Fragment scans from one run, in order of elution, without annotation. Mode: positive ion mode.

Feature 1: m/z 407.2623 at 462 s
109.0992(47) 121.0998(56) 149.0219(50) 149.1384(51) 157.0400(60) 163.1385(45) 167.0276(53) 167.1099(50) 175.1567(51) 184.0706(45) 185.0674(50) 195.9689(56) 235.1444(53) 281.1784(100) 283.2008(57) 295.1501(96) 296.1547(71) 333.2561(55)

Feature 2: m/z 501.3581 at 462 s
105.1131(99) 122.1093(72) 123.0744(74) 133.0976(76) 161.0961(65) 163.0775(69) 269.1034(77) 283.0869(67) 301.1395(83) 313.1898(72) 327.0186(82) 330.1715(68) 399.2068(99) 401.2573(69) 430.3167(76) 436.3902(87) 445.2736(100) 458.3308(79)

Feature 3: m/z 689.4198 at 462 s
112.0510(15) 143.1105(14) 184.0730(100) 185.0771(13) 226.9491(16) 236.2031(13) 246.1109(12) 265.9590(12) 353.2681(11) 368.2819(11) 377.2305(12) 397.1973(13) 440.3111(12) 514.2284(12) 547.5051(11) 549.8686(12) 567.2379(13) 659.4177(12)

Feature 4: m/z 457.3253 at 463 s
97.0318(64) 123.1188(51) 125.0029(45) 149.0565(45) 189.1236(50) 194.9508(45) 205.1054(46) 229.0764(74) 235.1494(56) 239.1950(46) 271.1579(52) 295.1948(50) 313.2056(100) 377.1614(54) 387.3087(53) 409.1859(45) 425.3159(52) 436.2037(45)

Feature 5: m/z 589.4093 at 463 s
91.0574(49) 109.0693(51) 150.1251(49) 181.1000(53) 184.0699(100) 262.9204(52) 291.9996(59) 309.0900(48) 349.6905(65) 355.1039(48) 364.3553(54) 365.3018(46) 445.2682(53) 447.3006(47) 476.1629(53) 482.3626(51) 571.3175(52) 587.4048(82)

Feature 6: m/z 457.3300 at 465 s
97.0984(94) 175.1120(84) 184.0745(81) 187.0845(76) 196.9649(99) 213.1488(71) 227.0235(90) 290.2337(76) 309.3067(100) 314.1980(89) 321.1824(93) 359.1541(81) 390.1610(84) 393.2688(74) 397.2809(79) 397.3364(76) 416.3219(73) 443.3484(74)

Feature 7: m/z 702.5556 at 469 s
184.0724(18) 226.9512(8) 244.0800(4) 282.9269(4) 304.2610(100) 305.2651(26) 306.2635(11) 337.1593(4) 341.1983(4) 481.2885(5) 494.4226(7) 498.4711(4) 517.3954(5) 580.4830(4)

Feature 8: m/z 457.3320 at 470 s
115.0541(63) 131.0829(68) 154.9971(66) 184.0800(91) 191.0994(100) 253.1927(68) 255.1090(79) 265.0678(75) 281.0187(66) 296.1978(68) 298.1602(66) 316.2338(78) 361.1640(79) 401.1824(86) 423.3486(82) 439.3123(71) 445.2746(66) 455.2917(66)

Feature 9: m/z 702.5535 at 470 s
125.0208(14) 184.0760(17) 221.0692(9) 301.1402(22) 304.2601(100) 305.2641(58) 314.9081(9) 352.7081(13) 408.3735(10) 419.3533(9) 423.2012(9) 463.3228(10) 571.3038(12) 573.3273(10) 607.3997(12) 643.3890(10) 682.3336(10) 685.3496(10)

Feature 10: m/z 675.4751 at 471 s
104.1098(12) 114.0870(12) 175.1123(12) 184.0722(100) 185.0732(12) 200.1002(13) 200.9533(18) 201.9569(13) 304.0898(12) 308.3036(13) 448.4172(11) 453.3235(13) 492.3802(17) 517.4844(12) 573.2748(12) 615.3436(12) 664.9655(11) 673.4189(13)

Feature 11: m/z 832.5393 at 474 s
147.0274(14) 159.0794(17) 184.0717(100) 187.0929(15) 224.9803(14) 226.9471(26) 320.0780(14) 328.3268(16) 357.1470(14) 377.3200(15) 488.8622(16) 599.7621(14) 632.4384(13) 633.4524(24) 651.4451(14) 741.8722(14) 748.4348(15) 832.5450(16)

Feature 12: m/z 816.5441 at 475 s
184.0727(100) 185.0800(15) 219.0647(15) 267.1423(14) 285.9342(12) 291.1198(13) 310.3091(18) 315.1836(15) 327.1525(17) 340.2946(14) 367.3247(12) 407.2665(13) 477.2627(12) 611.3791(14) 615.2728(16) 757.5134(12) 798.6037(13) 814.5607(18)

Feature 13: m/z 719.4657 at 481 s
179.0659(41) 184.0719(55) 193.1321(46) 204.0577(40) 226.9447(35) 243.9323(33) 267.1650(52) 270.0904(33) 289.1464(38) 306.1403(37) 341.3060(83) 452.1750(32) 467.3317(34) 533.4208(100) 534.4212(80) 535.4131(46) 553.2856(36) 717.3740(43)

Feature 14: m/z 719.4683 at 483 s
158.9603(27) 160.9621(27) 174.9537(26) 184.0718(100) 216.1604(27) 226.9478(26) 240.0972(32) 269.1848(26) 280.0811(27) 290.1519(27) 310.9149(28) 375.2537(31) 503.3467(27) 533.4249(84) 534.4257(53) 541.4491(27) 619.3896(27) 717.4779(39)

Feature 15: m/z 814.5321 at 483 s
184.0729(100) 220.1315(13) 226.9526(11) 309.0893(13) 336.9280(15) 407.2738(13) 410.2404(13) 427.1557(15) 472.3868(11) 482.3576(14) 490.3670(11) 500.4976(11) 580.3181(13) 637.3939(11) 711.4167(11) 721.3508(11) 722.4417(12) 812.5170(11)

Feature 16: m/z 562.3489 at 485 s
104.1033(73) 159.0788(60) 165.0884(62) 177.0895(60) 235.1180(74) 278.1124(65) 285.1190(62) 291.2237(59) 305.1269(67) 320.0981(69) 415.2818(60) 424.2397(62) 427.2497(100) 449.3047(65) 463.3463(63) 471.4177(60) 560.3469(67) 560.4126(67)

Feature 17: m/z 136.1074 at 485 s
89.0554(14) 92.0570(13) 94.0651(14) 101.9462(11) 104.8623(8) 106.0692(33) 108.0780(12) 118.0683(14) 120.0808(23) 120.9772(5) 121.0883(100) 122.0897(23) 123.1076(13) 134.0983(40)

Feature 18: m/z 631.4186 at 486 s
124.0456(89) 148.9834(91) 151.0749(80) 158.9601(95) 239.0839(87) 239.1055(86) 247.0578(80) 257.0872(92) 294.9449(83) 365.4116(78) 367.1637(80) 373.1906(80) 377.3040(78) 407.2835(91) 415.1611(78) 463.3089(80) 613.4166(78) 629.5705(100)

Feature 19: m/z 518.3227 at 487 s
104.1136(73) 122.0587(73) 144.0859(95) 177.0528(73) 183.0693(82) 243.9457(96) 309.1210(84) 325.2000(68) 352.1729(76) 363.1590(70) 363.2273(100) 443.1427(91) 451.3413(77) 453.3306(96) 495.2890(89) 501.2729(76) 509.6758(88) 515.3675(74)

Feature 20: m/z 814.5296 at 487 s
129.0557(13) 184.0726(100) 185.0802(12) 198.0975(14) 226.9496(18) 255.1655(12) 287.2103(15) 288.9228(13) 292.2305(12) 336.9297(18) 339.2775(14) 406.9340(15) 425.2291(14) 532.4661(12) 586.3846(13) 633.4963(13) 690.4631(13) 812.6328(12)

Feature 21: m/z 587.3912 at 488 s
95.0850(80) 124.0765(71) 158.9640(95) 184.0668(74) 243.9891(76) 257.1881(68) 265.9490(100) 272.1676(79) 307.1645(67) 332.2611(72) 337.1436(66) 403.7444(86) 415.2865(82) 421.2451(74) 445.2714(76) 473.2870(71) 475.3371(83) 521.3514(70)

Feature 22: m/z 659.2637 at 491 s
127.1500(42) 165.0528(43) 195.0559(45) 239.0928(47) 271.9771(55) 277.1841(44) 330.9092(50) 333.1394(46) 341.3147(44) 377.3208(48) 387.2489(47) 505.3393(100) 516.4785(42) 534.3776(47) 534.4909(96) 535.4918(71) 553.3313(51) 641.4295(45)

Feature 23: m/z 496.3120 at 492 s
111.1154(10) 127.0759(11) 166.0862(12) 168.1094(15) 209.0943(14) 210.8881(11) 226.9497(40) 237.2071(13) 294.9376(14) 405.3452(13) 453.3375(11) 455.3420(11) 457.3287(100) 458.1650(12) 458.3296(36) 465.3065(11) 475.3346(17) 479.2891(13)

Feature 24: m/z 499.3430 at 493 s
151.0063(14) 158.9664(26) 163.0341(11) 202.1684(11) 207.1364(11) 255.1209(13) 257.0764(11) 270.1620(13) 327.9222(14) 368.3464(11) 371.2562(20) 406.3277(11) 439.3178(19) 441.3295(19) 457.3256(100) 458.3294(37) 459.3325(14) 497.3493(25)

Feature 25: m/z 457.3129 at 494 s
108.0450(12) 109.0319(14) 162.9557(12) 170.9992(13) 175.1094(12) 185.1352(13) 232.0468(12) 247.1456(16) 259.2096(12) 295.1469(16) 297.1092(15) 315.1705(12) 325.0927(12) 327.2204(20) 401.2258(12) 412.3157(12) 439.3163(22) 455.3314(100)

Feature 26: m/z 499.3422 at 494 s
159.9641(33) 185.0648(38) 202.1037(41) 247.1206(37) 247.2489(39) 269.0972(41) 271.1316(33) 341.3008(40) 358.9959(46) 414.3428(39) 440.3184(49) 451.2742(39) 457.3246(100) 459.3000(43) 459.3341(33) 497.1916(41) 497.3252(34) 497.3629(58)

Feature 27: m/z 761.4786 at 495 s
136.0736(23) 183.0990(22) 184.0717(100) 185.0701(20) 207.1251(19) 226.9648(22) 241.0790(22) 371.1787(20) 397.1934(25) 404.9133(39) 407.3478(21) 411.3340(20) 422.8810(21) 493.3070(20) 567.3423(21) 571.3454(20) 637.3393(20) 652.8552(21)

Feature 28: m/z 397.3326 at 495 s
93.0718(21) 109.0987(100) 131.0817(39) 135.1127(55) 143.0875(35) 145.0119(22) 147.1185(42) 150.1005(22) 159.1141(39) 161.1360(40) 163.1503(32) 174.1362(26) 177.1659(25) 181.0473(26) 184.0805(22) 195.9438(37) 213.1624(35) 215.1787(30)

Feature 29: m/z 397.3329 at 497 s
105.0707(21) 109.1019(34) 119.0870(23) 123.1169(29) 133.1004(38) 135.1146(25) 147.1163(26) 149.1319(34) 157.1007(32) 159.1159(100) 173.1305(44) 187.1457(26) 189.1610(25) 201.1639(27) 213.1674(21) 219.2061(21) 227.1779(25) 379.3362(31)

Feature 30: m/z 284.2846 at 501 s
88.0702(22) 100.0799(30) 102.0904(100) 111.0819(32) 114.0888(31) 116.1078(49) 117.1100(33) 130.1221(41) 138.1334(27) 145.1412(21) 149.1266(30) 158.1549(33) 172.1693(34) 186.1870(41) 200.2018(48) 228.2276(26) 256.2601(23) 269.7761(22)

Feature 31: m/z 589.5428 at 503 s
161.1010(16) 164.0419(17) 191.1098(17) 210.1431(17) 231.0650(20) 235.1366(18) 243.1286(17) 253.1348(16) 303.1420(19) 304.2275(19) 306.2745(100) 307.2838(19) 308.2745(16) 341.3037(16) 343.2384(18) 528.3497(18) 531.4144(25) 587.3848(21)

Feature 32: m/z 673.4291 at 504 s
133.1024(51) 158.9615(73) 177.0134(70) 212.1449(58) 217.0895(61) 225.9874(52) 226.9517(52) 239.1396(70) 241.0639(52) 244.9854(54) 262.9246(88) 332.1893(51) 350.6513(53) 435.2026(53) 503.3791(53) 538.2875(53) 555.3946(54) 671.4453(100)

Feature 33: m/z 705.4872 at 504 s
184.0742(84) 203.0584(52) 211.1084(53) 226.9551(99) 283.2816(59) 310.1371(58) 317.1082(57) 350.3570(62) 369.1881(54) 418.3387(56) 441.7703(58) 501.3540(100) 523.4364(99) 532.4808(53) 534.3837(58) 645.4497(53) 672.3497(53) 703.4501(79)

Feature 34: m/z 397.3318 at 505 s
95.0878(26) 109.0609(17) 109.1015(32) 143.0867(27) 145.1011(21) 148.1208(27) 149.1309(28) 151.1092(19) 151.1511(18) 155.0834(27) 156.0913(17) 159.1174(100) 173.1291(33) 194.9339(32) 197.1306(29) 211.1471(32) 213.1670(40) 327.2297(23)

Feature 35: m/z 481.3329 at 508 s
104.1106(77) 107.0525(79) 131.0782(56) 184.0704(70) 221.0812(100) 223.0921(71) 237.1468(66) 261.1104(57) 278.1404(59) 321.2509(63) 327.2355(57) 335.0178(66) 341.2941(66) 391.2752(63) 412.2923(72) 441.3319(95) 456.3116(73) 463.3157(77)

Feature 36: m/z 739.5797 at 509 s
121.0279(6) 137.0578(7) 184.0733(34) 200.9486(8) 226.9461(8) 281.1023(7) 301.9076(7) 323.1192(7) 343.0685(6) 363.3005(7) 370.0534(7) 381.2973(100) 382.3022(30) 425.3577(6) 452.7899(8) 459.3136(8) 553.4892(12) 631.4513(7)

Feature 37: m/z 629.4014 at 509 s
97.0653(62) 191.1023(70) 200.9571(71) 226.9881(57) 247.0616(55) 288.9204(58) 290.9468(65) 309.1966(59) 319.1563(67) 341.2757(55) 355.7160(55) 383.3207(65) 437.3649(62) 440.8095(100) 445.1489(62) 461.3205(71) 540.3589(57) 627.4373(82)

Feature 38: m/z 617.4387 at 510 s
101.0602(76) 131.0441(67) 146.0878(79) 184.0730(73) 191.0718(71) 200.9230(80) 221.1401(76) 277.9576(68) 278.8841(70) 308.1182(68) 379.2554(68) 393.3047(68) 413.2703(89) 425.0617(80) 517.3818(100) 519.3446(75) 543.1607(71) 546.3378(77)

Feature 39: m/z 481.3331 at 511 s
104.1077(86) 149.0954(74) 184.0724(74) 185.0893(91) 187.0983(71) 192.9166(70) 193.0825(86) 207.0538(74) 309.1706(86) 315.2151(83) 345.2348(85) 348.2444(71) 390.2911(89) 424.3644(86) 437.3434(100) 440.3326(91) 441.2937(86) 479.3380(94)

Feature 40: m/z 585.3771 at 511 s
90.9796(26) 162.9964(27) 174.0997(26) 175.9559(23) 184.0781(23) 189.1236(27) 205.1282(25) 283.0941(29) 286.1393(24) 289.1501(24) 307.1792(24) 321.0650(28) 405.3224(25) 445.8372(23) 451.3506(45) 467.3710(35) 489.2759(24) 489.3559(100)

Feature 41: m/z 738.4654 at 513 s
104.9847(7) 150.1299(7) 155.0074(12) 213.0268(8) 213.1856(18) 227.0835(9) 267.2635(12) 269.2087(17) 270.2159(8) 285.2813(7) 300.2126(12) 341.3004(11) 385.2550(9) 421.2708(8) 463.1508(7) 553.4830(100) 554.4820(45) 555.4848(7)

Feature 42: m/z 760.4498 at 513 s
118.9827(12) 181.0796(11) 184.0718(27) 207.9962(100) 216.9327(11) 226.9486(18) 269.2048(12) 360.1015(13) 362.9357(12) 379.2939(14) 393.0609(12) 553.4681(17) 559.8918(14) 575.4715(13) 576.4376(13) 576.4937(15) 673.4514(20) 675.4561(13)

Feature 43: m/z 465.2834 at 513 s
90.9795(42) 123.0635(38) 125.0585(37) 137.0580(47) 148.1176(51) 159.0793(37) 165.0548(59) 166.0672(42) 168.0840(49) 169.0193(41) 177.0897(100) 203.1433(41) 285.2645(39) 286.1088(42) 308.3101(39) 357.2427(71) 445.3681(49) 459.3229(42)

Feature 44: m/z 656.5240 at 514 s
121.0671(77) 146.9839(79) 187.0574(79) 188.0604(93) 216.1385(88) 226.9567(93) 229.1335(83) 263.0979(93) 268.9372(81) 278.1233(75) 331.0874(81) 341.3082(73) 357.1844(79) 425.3282(77) 473.3745(79) 580.3528(73) 637.3901(76) 653.4290(100)

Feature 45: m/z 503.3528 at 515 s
116.9895(76) 148.1247(91) 152.0377(91) 160.9723(100) 241.1120(60) 245.1594(90) 253.2553(80) 261.0323(73) 263.0974(71) 285.2540(66) 329.1632(57) 339.1125(66) 348.2437(89) 416.3539(87) 437.2435(66) 437.3300(57) 446.2650(64) 501.3441(60)

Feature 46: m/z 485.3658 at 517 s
104.1055(65) 119.0868(62) 158.9662(100) 165.0913(73) 184.0777(60) 201.0465(71) 207.0935(81) 209.1118(89) 263.0781(81) 305.2387(67) 369.3365(87) 371.2705(59) 434.3386(62) 442.3344(71) 467.3914(89) 468.3427(60) 483.3197(76) 483.3559(76)

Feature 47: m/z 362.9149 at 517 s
99.1108(17) 137.1295(37) 149.0269(38) 158.9637(100) 159.1167(34) 185.0375(30) 201.1652(35) 212.1415(54) 239.0130(26) 239.1053(43) 295.2285(61) 315.2180(20) 316.2435(28) 316.9305(19) 317.1714(34) 320.2661(34) 360.2785(32) 361.2364(71)

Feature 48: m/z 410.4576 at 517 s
116.0593(58) 133.1113(70) 145.0621(61) 150.1248(67) 151.0430(65) 167.0713(65) 173.0453(58) 179.1030(100) 191.0686(63) 200.9948(64) 210.1577(62) 221.1248(58) 255.1814(67) 279.1959(59) 297.3009(70) 298.2316(65) 327.2202(58) 343.2185(58)

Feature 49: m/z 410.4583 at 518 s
107.0872(56) 116.0593(59) 121.0624(52) 135.1235(61) 147.0754(61) 149.0928(56) 150.1273(57) 156.0366(55) 172.9826(55) 177.0794(56) 187.0082(71) 199.0904(53) 201.1597(57) 211.1457(68) 225.0695(55) 225.1621(75) 242.2794(100) 280.1546(51)

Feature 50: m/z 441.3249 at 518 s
99.9766(71) 107.0855(74) 111.1155(91) 124.1121(87) 133.1045(88) 135.0866(78) 145.1006(74) 149.1317(100) 158.9587(83) 159.1269(88) 185.1296(80) 187.1443(83) 209.0773(72) 239.1762(80) 248.1695(87) 300.2767(88) 365.3143(84) 424.3514(75)

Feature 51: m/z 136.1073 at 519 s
91.0553(9) 93.0701(12) 94.0651(10) 105.0579(7) 106.0640(14) 107.0716(12) 108.0841(13) 119.0694(14) 120.0807(54) 121.0873(100) 121.9861(9) 122.0871(11) 123.0986(12) 134.0941(26)

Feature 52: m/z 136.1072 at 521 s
93.0679(10) 94.0651(10) 105.0906(12) 106.0633(27) 107.0766(11) 115.0559(11) 115.0708(6) 118.0660(10) 119.0679(6) 120.0793(58) 120.1140(11) 121.0870(100) 122.0938(10) 124.0078(10) 128.8477(5) 134.0966(18)

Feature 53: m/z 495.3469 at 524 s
90.9756(15) 125.0250(17) 133.0654(16) 151.0732(17) 153.1218(19) 226.9473(23) 226.9903(20) 242.0626(14) 266.2738(15) 301.2050(15) 302.1314(15) 302.3424(14) 433.3563(17) 435.2991(16) 451.3083(28) 453.3304(100) 454.3378(19) 455.3306(20)

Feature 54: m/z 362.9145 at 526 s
107.0849(30) 149.0318(48) 158.9637(100) 159.9713(32) 163.0721(20) 215.8883(26) 221.1454(21) 226.9507(28) 230.0617(22) 263.1198(23) 303.1489(30) 306.1710(26) 345.1750(24) 360.3537(23) 361.1748(39) 361.2209(32) 361.2458(31) 361.3183(23)

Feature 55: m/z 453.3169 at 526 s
141.0517(81) 151.0800(100) 173.0745(57) 177.1644(84) 184.0646(93) 184.8863(72) 235.1769(79) 283.2381(60) 327.2242(58) 375.3125(70) 387.2540(63) 416.3629(69) 433.2908(76) 436.3410(87) 440.1949(66) 451.1349(79) 451.2280(61) 451.3285(88)

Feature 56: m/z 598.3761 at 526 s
158.9615(65) 160.0775(100) 186.0843(75) 194.1292(67) 200.9455(81) 208.0947(80) 214.1293(65) 281.1286(96) 285.2411(68) 319.0250(84) 319.2632(79) 344.6919(69) 346.7864(79) 351.2778(76) 372.9220(72) 407.3162(67) 564.3654(76) 582.4598(68)

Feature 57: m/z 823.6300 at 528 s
184.0725(5) 382.3070(8) 383.3078(5) 423.3227(100) 424.3247(26) 425.3277(5) 441.3335(34) 442.3354(12)

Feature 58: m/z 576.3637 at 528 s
139.1227(61) 157.1203(75) 188.1043(100) 226.9481(93) 234.8934(75) 269.9536(88) 277.1753(87) 306.9911(68) 328.2333(68) 436.1710(61) 441.2617(84) 441.3275(69) 489.3556(64) 529.3173(76) 534.3751(65) 573.3512(68) 574.4376(73) 574.5670(65)

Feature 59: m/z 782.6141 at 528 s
184.0737(15) 244.2138(4) 270.9715(5) 289.2112(4) 379.2806(15) 380.2882(9) 381.2969(7) 381.9192(4) 382.3087(100) 383.3120(28) 383.4698(4) 384.3251(6) 385.2321(10) 386.2365(7) 421.2966(6) 463.1858(4) 613.4230(4) 778.5521(5)

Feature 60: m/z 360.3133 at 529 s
105.0702(100) 106.0712(26) 106.0866(19) 107.0872(20) 109.1004(16) 113.0983(15) 122.0960(14) 123.9791(11) 137.1273(19) 145.0119(12) 158.9649(16) 167.0019(21) 215.1027(11) 226.9454(12) 227.0564(7) 256.2540(21) 327.6594(12)

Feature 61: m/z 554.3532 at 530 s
151.0676(73) 158.9632(71) 161.1694(70) 177.1085(73) 183.1366(81) 200.9424(71) 213.9455(75) 280.9079(100) 285.9200(90) 289.1543(81) 294.9408(77) 307.0496(86) 453.3434(71) 488.2060(75) 509.2671(77) 536.4276(74) 551.3528(82) 551.6164(71)

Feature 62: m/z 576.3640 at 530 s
158.9667(57) 176.0560(42) 216.9162(42) 287.1227(41) 290.9426(50) 302.8930(44) 311.0801(40) 347.2567(48) 407.3035(41) 447.3127(41) 463.3560(38) 467.2453(53) 515.4024(53) 530.2642(42) 531.4105(40) 573.3835(83) 574.2698(38) 574.3865(100)

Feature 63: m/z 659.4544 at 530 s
139.1106(28) 179.0685(30) 180.1033(32) 220.9386(30) 262.1429(29) 262.2550(46) 273.2524(37) 293.2180(29) 361.1064(28) 445.7440(34) 472.3872(29) 516.4733(39) 534.4865(100) 535.4786(81) 536.4955(29) 554.3718(28) 597.4482(28) 657.4683(61)

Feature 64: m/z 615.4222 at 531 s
129.1012(65) 158.9615(67) 191.0664(60) 195.0649(62) 197.0741(67) 205.1169(64) 249.1114(100) 277.9543(60) 297.1438(76) 301.2161(68) 321.2363(77) 336.9326(70) 337.1482(62) 339.2893(65) 345.1910(60) 442.3271(58) 497.3252(65) 613.3668(69)

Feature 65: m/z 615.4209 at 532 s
121.0672(51) 179.0875(51) 180.0983(55) 201.9540(63) 229.1247(50) 239.1213(50) 248.2170(65) 263.0916(54) 273.1772(56) 275.0950(55) 337.1701(47) 391.3181(100) 404.2735(59) 479.3125(52) 517.3707(47) 547.1104(59) 597.3327(47) 597.3668(65)

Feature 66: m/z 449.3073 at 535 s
135.1143(61) 149.0491(80) 157.0951(76) 158.9614(100) 159.0818(54) 171.0174(81) 181.0823(54) 191.1019(86) 207.0995(50) 234.8503(59) 246.9423(64) 255.1754(66) 323.1078(51) 333.1947(46) 363.2770(66) 380.0889(79) 420.1356(70) 447.2710(70)

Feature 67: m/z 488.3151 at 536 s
119.0823(63) 123.0456(54) 129.9819(55) 130.0477(56) 175.0247(61) 185.0779(69) 199.1378(58) 200.9535(100) 205.1590(65) 227.1281(59) 239.0682(59) 244.1288(60) 287.2268(52) 367.3157(61) 414.0705(53) 441.3635(64) 457.2326(66) 485.3673(63)

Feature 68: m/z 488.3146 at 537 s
184.0748(64) 207.0990(66) 216.9247(71) 226.9440(73) 229.1149(65) 233.9722(71) 236.0927(80) 242.9207(64) 257.1241(80) 331.1083(70) 343.0338(61) 350.1958(60) 420.1508(73) 429.2516(74) 445.3149(66) 449.2707(64) 473.3473(61) 485.3881(100)

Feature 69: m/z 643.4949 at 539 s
109.1003(7) 126.0311(7) 147.1170(4) 245.2238(5) 249.1423(4) 262.2523(55) 263.2516(12) 280.2607(11) 283.1338(4) 335.3024(4) 354.9383(4) 500.4833(77) 501.4835(28) 518.4929(100) 519.4968(25) 520.4954(7) 625.5055(5) 641.3195(5)

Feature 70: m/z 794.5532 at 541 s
98.9980(11) 124.9983(14) 184.0729(100) 186.0787(12) 226.9468(12) 272.9236(12) 373.2061(12) 379.2575(11) 393.2924(17) 408.3141(21) 441.2765(15) 441.3352(19) 454.3230(14) 498.1991(12) 527.3583(12) 665.4827(12) 687.4843(27) 792.4828(12)

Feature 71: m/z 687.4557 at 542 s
131.0897(61) 184.0701(53) 200.9570(63) 201.0867(49) 239.0862(60) 267.1228(49) 296.2938(56) 327.1597(50) 391.3126(57) 459.3859(55) 514.8661(51) 519.3465(56) 560.5663(60) 567.3719(53) 617.3627(59) 629.4321(76) 630.4344(65) 685.4387(100)

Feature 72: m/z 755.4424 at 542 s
177.1593(14) 200.9541(13) 208.0001(12) 226.9501(24) 263.1305(12) 270.9681(16) 303.0808(12) 337.2324(14) 355.2536(14) 374.3264(14) 405.3021(21) 408.3414(14) 441.3260(16) 502.8930(14) 641.4874(14) 687.4796(100) 688.4824(57) 689.5090(25)

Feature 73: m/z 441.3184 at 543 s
107.0878(16) 119.0876(14) 123.0443(15) 123.1206(15) 163.0734(13) 174.1347(13) 183.0597(15) 186.2236(15) 197.1420(14) 199.0944(17) 227.1448(14) 229.2010(14) 281.2300(18) 331.2680(47) 332.2599(16) 421.2195(15) 438.5046(100) 439.5091(80)

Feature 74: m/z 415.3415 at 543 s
107.0850(43) 111.1183(50) 127.1577(33) 150.1262(85) 159.1137(66) 163.1161(51) 163.1481(35) 173.1309(38) 175.1114(90) 186.1449(36) 197.1326(32) 213.1674(64) 215.1566(36) 217.2020(32) 257.1945(36) 379.3297(35) 380.3393(58) 397.3484(100)

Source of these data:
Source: Acropora yongei
Acquired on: maXis
Material: coral tissue extract
Extract: 70% methanol
Method: C18 UPLC, positive ESI, maXis Q-TOF
Data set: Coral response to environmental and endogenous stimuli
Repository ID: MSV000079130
